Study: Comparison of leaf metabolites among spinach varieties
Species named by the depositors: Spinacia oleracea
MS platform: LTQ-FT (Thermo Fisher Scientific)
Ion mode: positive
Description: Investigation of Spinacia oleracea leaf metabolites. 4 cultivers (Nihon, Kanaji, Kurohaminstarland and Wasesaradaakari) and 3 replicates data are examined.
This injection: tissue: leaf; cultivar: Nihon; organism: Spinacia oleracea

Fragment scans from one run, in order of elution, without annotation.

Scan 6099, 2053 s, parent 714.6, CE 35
288.3 (21.2)
291.5 (20.2)
322.2 (11.0)
333.2 (12.2)
339.1 (26.3)
359.0 (55.8)
360.8 (56.8)
361.8 (50.7)
383.6 (4.4)
499.7 (36.2)
503.4 (17.4)
504.2 (12.1)
516.4 (28.7)
534.5 (48.6)
553.2 (39.7)
554.1 (65.9)
567.4 (19.8)
573.4 (35.7)
617.4 (28.3)
630.1 (37.3)
679.6 (30.4)
696.2 (100.0)
706.0 (36.6)

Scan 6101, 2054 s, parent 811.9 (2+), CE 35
308.3 (2.6)
666.2 (7.4)
667.0 (11.5)
672.2 (2.3)
680.1 (22.7)
681.0 (51.0)
722.8 (5.8)
723.5 (12.5)
728.3 (3.8)
736.7 (32.7)
737.4 (100.0)
738.4 (2.7)
780.5 (2.3)
788.3 (3.2)
789.0 (23.1)
794.2 (13.9)
802.4 (2.3)
994.5 (2.2)
995.4 (3.9)
996.6 (2.3)
1066.5 (6.1)
1067.5 (5.0)
1164.5 (6.0)
1165.5 (10.3)
1166.5 (14.5)
1167.6 (2.9)
1222.5 (4.7)
1223.6 (6.9)

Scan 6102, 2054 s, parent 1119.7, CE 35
752.5 (57.9)
939.3 (30.5)
1065.4 (40.7)
1101.3 (100.0)

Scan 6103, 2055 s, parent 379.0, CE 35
310.1 (38.6)
310.9 (100.0)

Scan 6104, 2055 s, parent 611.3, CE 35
174.2 (4.8)
192.3 (2.4)
195.2 (14.5)
196.2 (10.0)
197.1 (5.1)
224.2 (2.7)
236.2 (6.5)
237.3 (6.4)
238.1 (2.4)
338.4 (2.7)
356.2 (2.3)
365.3 (5.0)
366.2 (10.9)
367.3 (13.7)
368.2 (3.3)
369.2 (7.5)
370.2 (10.2)
381.2 (2.5)
382.3 (2.1)
397.2 (36.6)
398.3 (70.3)
399.2 (88.6)
406.0 (3.2)
413.3 (2.0)
435.3 (3.3)
436.3 (8.8)
437.2 (12.1)
438.1 (12.1)
448.3 (24.0)
449.3 (80.8)
450.2 (100.0)
562.4 (2.6)
578.3 (7.7)
579.3 (41.9)
593.2 (10.7)
594.3 (4.3)

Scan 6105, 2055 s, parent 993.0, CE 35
633.1 (18.6)
639.4 (7.4)
656.8 (12.3)
693.6 (14.4)
699.0 (16.9)
700.7 (24.2)
736.8 (21.7)
755.6 (12.4)
756.4 (24.4)
764.5 (59.7)
769.1 (12.2)
799.6 (15.5)
802.6 (16.6)
812.0 (26.5)
816.6 (14.9)
821.0 (100.0)
821.8 (8.7)
829.7 (35.5)
830.9 (33.8)
836.9 (14.2)
847.2 (26.2)
849.5 (22.7)
850.5 (19.6)
876.7 (6.3)
877.6 (17.0)
884.1 (30.5)
892.8 (37.8)
902.9 (6.0)
911.4 (16.2)
912.2 (8.3)
918.0 (50.4)
923.4 (15.4)
935.2 (39.2)
944.2 (12.0)
945.0 (44.2)
949.1 (28.9)

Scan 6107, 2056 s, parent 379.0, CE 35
310.1 (42.9)
311.0 (100.0)

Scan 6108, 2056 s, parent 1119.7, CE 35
723.5 (36.2)
904.2 (47.9)
971.8 (100.0)
1061.6 (75.6)
1101.6 (63.4)

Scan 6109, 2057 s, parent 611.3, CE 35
174.2 (2.7)
175.1 (2.9)
195.1 (11.4)
196.1 (9.2)
197.1 (2.6)
225.1 (2.1)
236.2 (8.9)
237.3 (4.7)
338.2 (3.0)
365.2 (7.6)
366.2 (10.9)
367.3 (10.3)
368.2 (4.7)
369.2 (8.1)
370.2 (8.8)
381.2 (3.0)
397.3 (41.2)
398.2 (76.5)
399.2 (89.7)
415.0 (4.9)
435.0 (2.9)
436.2 (7.0)
437.2 (10.5)
438.1 (13.7)
448.2 (27.1)
449.2 (74.2)
450.2 (100.0)
562.2 (2.4)
577.5 (3.1)
578.5 (12.7)
579.3 (40.6)
592.6 (2.6)
593.3 (5.6)
594.3 (3.9)

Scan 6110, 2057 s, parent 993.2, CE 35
311.2 (9.0)
595.7 (12.6)
666.3 (15.1)
698.9 (12.6)
700.4 (81.6)
702.0 (11.1)
729.4 (10.2)
737.0 (26.0)
756.1 (52.6)
764.5 (94.3)
765.7 (19.3)
769.2 (10.7)
793.1 (14.7)
805.3 (13.6)
820.8 (25.0)
821.5 (12.1)
822.3 (36.7)
830.7 (30.6)
836.2 (18.5)
837.0 (11.7)
849.3 (14.6)
852.2 (10.3)
870.5 (11.4)
878.1 (17.3)
884.3 (11.2)
892.4 (17.1)
893.1 (32.0)
902.3 (11.9)
911.9 (8.0)
918.3 (32.4)
934.6 (40.5)
944.8 (100.0)
947.6 (14.7)
949.3 (26.5)
955.9 (14.5)
976.1 (8.3)

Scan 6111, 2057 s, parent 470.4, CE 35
199.1 (24.7)
301.1 (58.7)
302.2 (86.3)
303.4 (37.9)
307.1 (10.2)
308.3 (9.4)
309.3 (16.5)
313.2 (14.3)
314.5 (12.2)
321.9 (21.7)
324.4 (12.6)
330.6 (40.0)
331.3 (10.9)
339.5 (31.2)
341.8 (100.0)
351.0 (38.8)
387.5 (22.6)
388.5 (17.5)
389.3 (20.9)
407.3 (28.1)
410.3 (11.9)
411.0 (14.2)
415.4 (14.0)
422.6 (14.7)
423.3 (9.8)
425.0 (9.3)
429.2 (40.9)
434.0 (15.6)
435.4 (20.0)
437.2 (16.8)
441.6 (15.7)
443.4 (19.0)
446.9 (20.0)
452.1 (67.7)
453.1 (11.1)
461.8 (39.7)

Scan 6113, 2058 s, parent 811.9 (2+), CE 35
666.2 (5.1)
666.9 (12.4)
671.9 (3.3)
680.1 (23.3)
680.9 (42.3)
681.8 (2.2)
722.7 (4.2)
723.5 (13.1)
727.9 (2.0)
728.6 (5.2)
736.7 (25.5)
737.4 (100.0)
738.5 (2.2)
780.5 (3.8)
788.8 (14.7)
789.5 (4.9)
793.7 (6.0)
794.4 (5.3)
802.5 (3.0)
995.5 (4.1)
996.4 (3.3)
1066.5 (3.7)
1067.5 (5.3)
1164.5 (7.2)
1165.5 (10.6)
1166.5 (14.2)
1167.5 (3.9)
1221.8 (3.1)
1222.6 (4.7)
1223.5 (7.6)

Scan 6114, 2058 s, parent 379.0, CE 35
310.0 (30.3)
310.9 (100.0)

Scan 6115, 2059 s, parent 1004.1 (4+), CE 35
374.3 (18.7)
460.9 (11.9)
740.2 (9.3)
811.4 (59.1)
842.1 (12.5)
871.9 (56.4)
885.1 (7.9)
917.7 (25.0)
934.5 (63.6)
947.0 (68.3)
950.0 (29.6)
958.2 (28.1)
974.3 (58.7)
986.7 (32.4)
988.7 (100.0)
991.9 (92.7)
1087.2 (85.4)
1092.6 (37.0)
1104.6 (13.0)
1105.9 (61.6)
1106.6 (13.0)
1133.2 (71.8)
1395.4 (22.7)

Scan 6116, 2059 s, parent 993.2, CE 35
438.9 (11.0)
649.4 (14.1)
699.2 (83.3)
700.7 (64.2)
701.5 (11.5)
709.6 (9.8)
713.2 (14.0)
737.1 (49.1)
756.2 (40.3)
764.9 (56.2)
765.5 (14.2)
821.2 (26.9)
822.8 (9.6)
823.8 (11.3)
830.0 (11.2)
830.9 (88.8)
849.7 (13.7)
853.9 (18.3)
875.0 (23.1)
878.1 (9.5)
878.9 (13.3)
880.9 (13.8)
891.3 (13.1)
892.8 (58.0)
905.9 (16.2)
912.3 (24.1)
918.3 (97.0)
926.9 (12.8)
935.3 (41.3)
943.5 (11.3)
944.6 (45.2)
945.2 (17.4)
949.2 (100.0)
949.9 (21.6)
974.7 (11.5)
975.7 (27.1)

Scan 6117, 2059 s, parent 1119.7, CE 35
793.6 (100.0)
795.1 (23.4)
958.0 (22.5)
1076.6 (43.8)

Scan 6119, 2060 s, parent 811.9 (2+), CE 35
308.2 (2.8)
665.7 (4.0)
666.9 (14.7)
680.2 (26.7)
680.9 (39.3)
723.1 (11.0)
723.9 (5.1)
728.4 (4.5)
729.0 (3.1)
736.1 (6.0)
736.8 (39.5)
737.5 (100.0)
738.4 (4.0)
788.9 (23.0)
794.0 (13.3)
794.8 (5.1)
802.4 (3.7)
995.5 (3.1)
996.4 (2.9)
1065.6 (3.6)
1066.5 (5.4)
1067.5 (8.0)
1164.5 (5.6)
1165.6 (11.4)
1166.6 (16.2)
1221.7 (2.0)
1222.7 (5.0)
1223.5 (6.0)

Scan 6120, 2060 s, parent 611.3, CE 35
174.3 (2.3)
195.2 (11.7)
196.1 (7.1)
197.2 (6.0)
224.1 (4.0)
236.4 (10.7)
237.2 (5.2)
323.1 (2.0)
337.2 (2.3)
338.3 (2.9)
350.3 (2.3)
355.2 (2.5)
365.2 (6.6)
366.2 (7.2)
367.2 (13.1)
368.1 (7.4)
369.1 (7.0)
370.2 (9.0)
381.3 (2.6)
397.2 (35.1)
398.2 (72.4)
399.2 (82.4)
415.1 (2.7)
435.3 (2.4)
436.3 (7.6)
437.1 (8.7)
438.2 (14.3)
448.3 (26.8)
449.3 (78.1)
450.2 (100.0)
562.2 (2.2)
578.3 (7.6)
579.3 (50.1)
593.2 (8.2)
594.3 (5.6)

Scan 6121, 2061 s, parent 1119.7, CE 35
375.3 (65.1)
1101.4 (29.1)
1102.9 (100.0)

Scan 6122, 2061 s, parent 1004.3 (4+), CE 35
392.2 (6.4)
730.7 (7.3)
802.6 (14.4)
820.3 (13.2)
842.5 (59.6)
877.5 (27.1)
904.6 (100.0)
924.6 (28.2)
957.9 (35.9)
969.0 (21.6)
987.7 (40.7)
1050.3 (13.2)
1205.4 (9.3)
1235.4 (36.0)

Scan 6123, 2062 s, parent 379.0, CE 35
310.0 (30.3)
311.0 (100.0)

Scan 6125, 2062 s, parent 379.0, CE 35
310.0 (34.0)
311.0 (100.0)

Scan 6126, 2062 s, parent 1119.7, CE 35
826.6 (31.2)
939.1 (100.0)
1083.8 (11.2)
1086.6 (31.5)
1101.2 (25.8)

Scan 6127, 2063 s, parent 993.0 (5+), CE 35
609.4 (14.1)
633.4 (15.8)
699.1 (13.3)
700.4 (37.7)
737.8 (16.6)
755.7 (25.0)
764.3 (69.3)
765.0 (19.7)
793.2 (14.5)
820.9 (31.0)
881.9 (12.2)
892.9 (11.1)
912.0 (10.2)
918.5 (20.7)
921.4 (12.3)
928.6 (25.9)
934.6 (42.0)
949.2 (75.7)
1048.1 (29.3)
1048.8 (51.6)
1065.1 (29.5)
1069.6 (16.6)
1104.7 (100.0)
1107.1 (18.6)
1144.5 (24.6)
1145.3 (16.1)
1189.0 (31.7)
1207.4 (16.5)
1235.5 (49.7)
1274.3 (17.2)
1307.3 (11.9)
1328.5 (15.4)
1376.5 (31.8)
1377.4 (23.2)
1416.7 (24.5)
1531.3 (19.9)

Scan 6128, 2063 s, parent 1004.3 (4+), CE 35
506.8 (95.6)
607.3 (34.6)
735.0 (25.8)
874.1 (24.3)
891.5 (24.2)
904.4 (53.3)
907.7 (43.2)
925.0 (81.1)
949.1 (100.0)
980.3 (58.7)
1035.1 (95.5)
1075.8 (83.0)
1100.4 (98.6)
1380.5 (99.4)
1405.2 (81.1)

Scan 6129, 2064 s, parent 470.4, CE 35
159.9 (22.6)
215.1 (9.0)
232.2 (9.0)
242.4 (9.0)
247.1 (12.9)
248.4 (9.3)
266.1 (8.7)
270.4 (9.8)
275.9 (36.7)
289.3 (15.0)
301.0 (42.4)
302.3 (47.6)
308.1 (8.9)
312.8 (18.5)
317.1 (14.0)
321.8 (23.6)
322.4 (8.2)
330.8 (55.1)
331.9 (8.9)
339.8 (21.6)
341.1 (48.2)
341.9 (100.0)
374.5 (15.8)
379.6 (19.0)
391.3 (12.9)
411.3 (10.3)
412.9 (13.0)
421.4 (8.7)
424.1 (31.7)
428.2 (20.5)
429.2 (62.1)
435.1 (19.4)
439.3 (13.3)
447.0 (11.0)
451.8 (33.6)
452.4 (30.3)

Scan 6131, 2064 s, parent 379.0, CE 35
310.0 (30.5)
311.0 (100.0)

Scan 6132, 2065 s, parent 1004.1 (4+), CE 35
591.3 (25.9)
604.3 (34.8)
860.4 (35.6)
876.5 (48.0)
905.3 (21.1)
931.3 (100.0)
944.3 (43.3)
950.0 (30.7)
986.6 (10.1)
990.9 (96.3)
1054.7 (20.4)
1104.6 (29.1)
1106.0 (32.8)
1143.6 (75.7)
1192.8 (13.8)
1404.1 (47.8)

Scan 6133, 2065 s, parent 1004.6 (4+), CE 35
478.2 (33.9)
556.1 (11.1)
636.2 (15.1)
767.7 (22.2)
785.7 (4.5)
792.4 (37.1)
826.2 (16.4)
829.8 (17.2)
841.8 (7.0)
872.3 (7.0)
911.1 (45.8)
938.0 (5.5)
950.7 (14.1)
991.2 (100.0)
1048.4 (46.5)
1095.4 (21.7)
1097.4 (8.5)
1121.9 (28.5)
1147.6 (7.8)
1241.8 (44.8)
1253.6 (13.1)
1257.6 (29.7)
1376.6 (15.1)
1401.8 (8.5)
1404.3 (25.6)
1898.3 (34.1)

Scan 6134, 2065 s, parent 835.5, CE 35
308.9 (10.0)
316.4 (6.4)
373.4 (6.6)
396.2 (6.3)
437.4 (10.6)
516.5 (11.1)
522.8 (6.6)
548.3 (9.9)
562.6 (6.6)
567.5 (8.2)
568.1 (10.5)
606.2 (8.6)
614.1 (7.1)
642.4 (10.3)
643.3 (6.2)
682.2 (17.8)
696.3 (50.1)
697.3 (25.5)
717.6 (5.9)
720.0 (8.0)
722.5 (11.0)
729.0 (6.9)
743.9 (24.7)
748.7 (12.1)
752.8 (51.4)
760.6 (12.0)
781.4 (9.3)
789.0 (15.3)
794.4 (46.4)
803.0 (100.0)
803.9 (35.0)
809.4 (13.0)
817.4 (33.3)
818.5 (9.5)
820.5 (19.5)
825.8 (13.9)

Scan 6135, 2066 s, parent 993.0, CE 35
443.5 (3.6)
470.3 (4.5)
517.1 (4.6)
521.2 (8.5)
596.1 (12.4)
615.4 (10.9)
624.2 (15.9)
633.1 (15.7)
640.2 (3.3)
643.4 (6.9)
657.5 (3.4)
699.0 (33.2)
700.5 (56.4)
703.0 (3.7)
737.6 (4.3)
756.0 (37.8)
764.5 (21.0)
766.4 (5.7)
772.6 (14.2)
793.6 (15.9)
805.3 (5.9)
811.6 (12.3)
821.2 (100.0)
829.8 (42.9)
830.5 (7.4)
869.7 (13.5)
877.5 (7.0)
892.4 (44.3)
918.2 (57.9)
934.7 (21.5)
944.8 (40.2)
945.8 (14.9)
946.4 (5.7)
949.5 (13.4)
953.6 (4.1)
977.2 (15.6)

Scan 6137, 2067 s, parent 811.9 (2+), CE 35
308.2 (3.5)
439.1 (2.4)
665.6 (2.5)
666.7 (20.3)
672.0 (2.3)
680.1 (30.7)
681.0 (67.0)
714.6 (2.3)
722.8 (6.1)
723.6 (17.9)
728.5 (11.9)
736.1 (3.3)
736.9 (71.4)
737.7 (100.0)
788.8 (18.4)
789.5 (6.4)
794.0 (11.0)
794.7 (4.8)
802.4 (2.2)
803.1 (2.0)
994.5 (2.9)
995.5 (3.0)
1065.4 (3.5)
1066.4 (6.4)
1067.5 (7.5)
1164.6 (9.3)
1165.5 (12.4)
1166.6 (14.9)
1167.5 (6.7)
1221.7 (2.2)
1222.6 (5.3)
1223.5 (8.2)

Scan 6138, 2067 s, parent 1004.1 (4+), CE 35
330.8 (43.8)
622.4 (15.2)
629.1 (20.4)
719.3 (20.0)
837.2 (9.4)
975.2 (41.9)
984.6 (68.8)
1193.5 (8.9)
1221.7 (21.4)
1371.8 (31.2)
1403.6 (40.5)
1432.8 (100.0)

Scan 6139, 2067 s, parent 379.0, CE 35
310.0 (31.9)
311.0 (100.0)

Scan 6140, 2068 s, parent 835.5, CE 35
418.4 (4.4)
455.2 (7.1)
473.2 (5.3)
479.2 (10.2)
549.1 (10.6)
550.6 (4.7)
586.8 (6.0)
596.3 (4.0)
623.6 (8.5)
625.3 (8.4)
637.4 (4.1)
683.3 (16.0)
696.3 (49.8)
697.3 (20.1)
701.9 (5.0)
704.9 (14.2)
715.3 (7.0)
718.0 (4.9)
730.5 (7.2)
738.8 (19.8)
744.2 (7.6)
745.3 (3.5)
748.1 (5.7)
749.8 (4.6)
752.9 (57.9)
753.9 (15.4)
781.0 (10.7)
785.4 (10.5)
794.3 (65.1)
795.0 (13.5)
798.0 (10.2)
802.9 (100.0)
804.0 (5.8)
808.9 (10.5)
817.1 (14.3)
818.1 (17.7)

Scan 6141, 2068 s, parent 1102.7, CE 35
339.2 (5.5)
340.2 (4.4)
469.5 (3.1)
485.3 (17.4)
486.3 (38.8)
487.3 (4.1)
504.5 (4.8)
514.5 (8.7)
537.4 (5.4)
599.2 (5.2)
607.2 (12.6)
608.4 (9.7)
619.2 (3.2)
632.3 (6.0)
638.4 (5.2)
647.2 (27.2)
648.2 (35.5)
665.2 (67.3)
666.3 (100.0)
713.7 (3.9)
746.5 (8.6)
764.2 (3.3)
831.8 (3.2)
842.3 (4.9)
858.7 (3.3)
874.6 (4.7)
875.3 (3.0)
876.4 (4.4)
892.4 (19.7)
893.3 (10.0)
940.4 (3.5)
971.6 (21.4)
976.2 (3.2)
989.5 (8.4)
1044.4 (25.1)
1084.6 (59.9)

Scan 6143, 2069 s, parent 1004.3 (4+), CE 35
470.4 (30.3)
503.8 (13.6)
799.9 (44.9)
842.4 (19.1)
866.3 (16.2)
884.4 (10.7)
930.8 (100.0)
949.6 (64.5)
957.9 (72.0)
1050.4 (8.7)
1094.2 (61.2)
1100.9 (18.4)
1105.0 (35.9)
1141.6 (71.7)
1161.3 (31.3)
1404.6 (24.4)

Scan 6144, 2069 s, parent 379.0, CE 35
310.0 (33.0)
311.0 (100.0)

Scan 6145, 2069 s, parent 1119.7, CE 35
707.5 (31.0)
790.3 (86.0)
837.5 (100.0)
949.0 (81.2)
1099.1 (87.8)

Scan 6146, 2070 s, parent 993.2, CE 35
506.4 (6.8)
537.9 (5.2)
587.4 (14.9)
632.9 (11.9)
666.5 (21.4)
699.5 (20.5)
700.6 (45.1)
701.2 (28.0)
726.8 (7.1)
737.5 (6.0)
755.8 (10.3)
756.5 (16.9)
763.8 (9.7)
764.8 (31.7)
766.0 (12.5)
792.6 (7.9)
805.8 (7.7)
812.1 (11.1)
821.2 (56.9)
821.9 (16.2)
830.3 (40.0)
831.2 (27.0)
836.6 (7.5)
878.1 (11.4)
886.4 (7.4)
892.4 (35.4)
893.3 (13.3)
902.4 (15.5)
912.2 (54.8)
918.1 (23.6)
935.3 (41.3)
936.3 (6.5)
944.6 (100.0)
945.2 (23.4)
949.4 (35.1)
966.7 (5.5)
